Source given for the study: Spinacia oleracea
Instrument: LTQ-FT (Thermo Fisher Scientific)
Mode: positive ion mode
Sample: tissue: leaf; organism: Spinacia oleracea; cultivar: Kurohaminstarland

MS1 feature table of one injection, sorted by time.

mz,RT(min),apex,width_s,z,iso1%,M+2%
771.200,22.65,8.4e3,8,-,-,-
489.647,22.69,2.6e4,8,-,-,-
691.070,22.69,2.3e4,24,-,-,-
614.287,22.69,2.2e4,18,-,-,-
789.794,22.69,2.0e4,10,-,-,-
326.424,22.69,1.9e4,8,-,-,-
394.903,22.69,1.6e4,22,-,-,-
1382.099,22.69,1.5e4,16,-,-,-
921.422,22.69,1.3e4,8,-,-,-
308.001,22.69,1.3e4,34,-,-,-
460.719,22.69,1.2e4,24,-,-,-
1299.558,22.69,1.1e4,10,2,107,-
368.577,22.69,9.5e3,18,-,-,-
1001.257,22.69,9.3e3,6,-,-,-
691.079,22.72,1.8e4,18,-,-,-
979.193,22.72,1.3e4,12,1,92,53
773.347,22.72,1.2e4,8,-,-,-
614.302,22.72,1.2e4,12,-,-,-
394.907,22.72,1.1e4,26,-,-,-
552.875,22.72,1.1e4,14,-,-,-
460.727,22.72,9.0e3,20,-,-,-
309.998,22.79,1.2e4,20,-,-,-
520.276,22.79,1.2e4,8,-,-,-
611.235,22.79,8.3e3,12,-,-,-
609.365,22.82,2.9e4,8,1,56,-
614.275,22.82,2.2e4,9,-,-,-
691.057,22.82,2.1e4,11,-,-,-
552.841,22.82,1.7e4,23,-,-,-
789.767,22.82,1.7e4,19,-,-,-
502.584,22.82,1.4e4,21,-,-,-
921.400,22.82,1.3e4,28,-,-,-
420.674,22.82,1.1e4,8,-,-,-
685.163,22.85,2.4e4,7,-,-,-
695.365,22.85,1.6e4,9,1,39,-
1107.515,22.85,9.7e3,11,-,-,-
429.176,22.89,2.4e4,9,-,-,-
641.173,22.89,1.3e4,7,-,-,-
394.898,22.89,1.3e4,20,-,-,-
1215.402,22.91,1.8e4,7,-,-,-
1123.683,22.91,1.7e4,41,-,-,-
935.954,22.91,1.3e4,7,2,81,-
490.229,22.95,2.9e4,7,-,-,-
724.282,22.95,2.2e4,5,-,-,-
615.216,22.95,2.1e4,7,-,-,-
935.248,22.95,1.7e4,5,1,47,-
394.887,22.95,1.6e4,19,-,-,-
401.601,22.95,9.7e3,10,-,-,-
612.210,22.95,9.5e3,79,-,-,-
691.047,22.98,2.0e4,15,-,-,-
614.265,22.98,2.0e4,13,-,-,-
522.249,22.98,1.1e4,11,-,-,-
1140.659,22.98,8.2e3,39,-,-,-
492.245,23.01,2.3e4,8,-,-,-
695.294,23.01,1.3e4,8,-,-,-
921.388,23.01,1.1e4,10,-,-,-
787.413,23.07,2.3e4,7,-,-,-
425.093,23.11,2.7e4,8,-,-,-
650.267,23.11,1.8e4,10,-,-,-
394.883,23.11,1.4e4,13,-,-,-
425.256,23.11,1.4e4,15,-,-,-
460.693,23.11,1.3e4,10,-,-,-
810.889,23.11,1.1e4,68,-,-,-
701.397,23.14,1.1e4,12,-,-,-
633.240,23.17,3.1e4,13,1,26,-
619.203,23.17,1.8e4,12,-,-,-
394.899,23.17,1.4e4,12,-,-,-
649.235,23.17,1.4e4,14,1,31,-
460.713,23.17,1.2e4,37,-,-,-
368.573,23.17,9.3e3,10,-,-,-
236.184,23.23,2.3e4,20,-,-,-
350.117,23.23,2.2e4,19,-,-,-
1251.568,23.23,2.1e4,8,1,93,-
552.831,23.23,1.9e4,13,-,-,-
502.574,23.23,1.3e4,60,-,-,-
812.419,23.23,1.3e4,10,-,-,-
368.558,23.23,9.4e3,37,-,-,-
520.234,23.23,8.6e3,16,-,-,-
551.854,23.23,7.7e3,59,-,-,-
540.948,23.27,3.0e4,110,-,-,-
1279.564,23.27,2.0e4,12,1,58,-
855.332,23.27,1.9e4,8,-,-,-
519.208,23.27,1.5e4,12,1,20,-
473.203,23.27,1.1e4,10,-,-,-
308.001,23.27,1.0e4,37,-,-,-
509.312,23.27,9.7e3,8,-,-,-
473.290,23.27,8.7e3,8,-,-,-
677.136,23.30,1.4e4,12,-,-,-
921.383,23.33,1.5e4,13,-,-,-
381.036,23.33,1.2e4,30,-,-,-
743.168,23.33,9.7e3,8,-,-,-
973.468,23.37,2.7e4,11,1,54,-
1299.584,23.37,2.5e4,11,1,78,-
552.836,23.37,2.2e4,24,-,-,-
640.786,23.37,2.1e4,6,-,-,-
691.028,23.37,1.9e4,20,-,-,-
394.885,23.37,1.6e4,22,-,-,-
1105.657,23.37,1.4e4,11,-,-,-
1217.062,23.37,1.2e4,9,-,-,-
973.503,23.37,7.6e3,9,-,-,-
624.230,23.40,3.1e4,11,1,29,-
841.424,23.40,2.9e4,11,1,38,-
614.255,23.40,2.6e4,34,-,-,-
677.355,23.40,1.8e4,11,-,-,-
294.596,23.40,1.8e4,9,-,-,-
1215.559,23.40,1.5e4,6,2,170,-
425.258,23.40,1.5e4,21,-,-,-
460.695,23.40,1.4e4,26,-,-,-
1003.480,23.40,1.4e4,11,-,-,-
368.559,23.40,1.1e4,49,-,-,-
196.401,23.40,1.0e4,9,-,-,-
345.524,23.40,9.0e3,18,-,-,-
751.392,23.44,2.7e4,6,-,-,-
614.279,23.44,2.5e4,34,-,-,-
949.264,23.44,2.2e4,8,-,-,-
552.848,23.44,2.0e4,18,-,-,-
789.777,23.44,1.9e4,14,-,-,-
502.589,23.44,1.6e4,14,-,-,-
394.896,23.44,1.6e4,16,-,-,-
425.273,23.44,1.3e4,26,-,-,-
368.569,23.44,9.6e3,11,-,-,-
1167.544,23.44,9.3e3,9,-,-,-
249.206,23.44,8.6e3,12,-,-,-
950.339,23.47,3.1e4,8,-,-,-
484.186,23.47,2.4e4,8,-,-,-
1043.494,23.47,1.7e4,10,2,145,-
1075.435,23.47,1.7e4,8,-,-,-
502.559,23.51,8.1e3,14,-,-,-
665.391,23.54,9.8e3,8,-,-,-
639.241,23.57,1.0e4,7,-,-,-
541.282,23.60,1.4e4,25,-,-,-
839.337,23.60,8.5e3,13,1,59,-
394.884,23.63,1.5e4,27,-,-,-
460.698,23.63,1.3e4,51,-,-,-
927.353,23.63,1.2e4,7,-,-,-
469.354,23.63,8.6e3,13,-,-,-
693.278,23.66,3.0e4,7,1,39,-
614.239,23.66,1.9e4,7,-,-,-
691.017,23.66,1.6e4,10,-,-,-
552.817,23.66,1.5e4,7,-,-,-
810.387,23.66,1.4e4,150,-,-,-
789.732,23.66,1.3e4,17,-,-,-
394.872,23.66,1.3e4,7,-,-,-
502.562,23.66,1.2e4,8,-,-,-
425.246,23.66,1.1e4,24,-,-,-
785.383,23.69,9.9e3,10,-,-,-
509.130,23.73,2.3e4,8,-,-,-
651.376,23.73,8.9e3,12,-,-,-
382.030,23.73,8.0e3,111,-,-,-
691.036,23.76,2.8e4,51,-,-,-
677.355,23.76,1.4e4,18,-,-,-
269.139,23.80,3.1e4,10,1,13,-
350.117,23.80,2.6e4,37,-,-,-
633.240,23.80,1.9e4,10,-,-,-
789.746,23.80,1.7e4,23,-,-,-
878.403,23.80,1.5e4,8,-,-,-
787.398,23.80,1.2e4,12,-,-,-
1025.508,23.80,1.1e4,12,2,116,-
1039.471,23.80,1.1e4,10,1,66,-
425.251,23.80,9.1e3,14,-,-,-
933.456,23.83,2.3e4,10,1,50,-
611.289,23.83,1.9e4,74,-,-,-
309.998,23.83,1.1e4,74,-,-,-
378.030,23.83,7.9e3,19,-,-,-
614.260,23.86,2.6e4,16,-,-,-
1091.529,23.86,2.4e4,10,1,51,-
789.757,23.86,2.1e4,14,-,-,-
502.578,23.86,1.8e4,16,-,-,-
921.372,23.86,1.6e4,49,-,-,-
425.262,23.86,1.6e4,23,-,-,-
460.699,23.86,1.5e4,14,-,-,-
1382.030,23.86,1.4e4,25,-,-,-
665.391,23.86,1.4e4,19,-,-,-
368.561,23.86,1.1e4,12,-,-,-
345.526,23.86,7.7e3,41,-,-,-
1155.287,23.86,7.5e3,8,-,-,-
763.293,23.89,2.7e4,10,-,-,-
1105.508,23.89,1.5e4,8,-,-,-
691.070,23.89,1.2e4,25,-,-,-
552.861,23.89,1.1e4,21,-,-,-
308.001,23.89,1.0e4,14,-,-,-
899.374,23.92,2.1e4,11,1,61,-
841.423,23.92,2.1e4,11,1,52,-
955.463,23.92,1.9e4,8,2,70,-
394.895,23.92,1.6e4,31,-,-,-
987.482,23.92,1.5e4,11,-,-,-
1382.081,23.92,1.4e4,21,-,-,-
145.549,23.92,1.2e4,8,-,-,-
368.569,23.92,1.0e4,11,-,-,-
640.208,23.92,8.4e3,8,-,-,-
345.533,23.92,8.3e3,25,-,-,-
266.233,23.92,7.7e3,17,-,-,-
308.124,23.95,2.8e4,11,-,-,-
1177.494,23.95,2.7e4,10,-,-,-
691.062,23.95,2.5e4,23,-,-,-
959.488,23.95,1.9e4,10,1,41,-
789.790,23.95,1.8e4,13,-,-,-
394.900,23.95,1.7e4,29,-,-,-
767.387,23.95,1.6e4,8,-,-,-
502.600,23.95,1.6e4,15,-,-,-
797.433,23.95,1.5e4,11,1,31,-
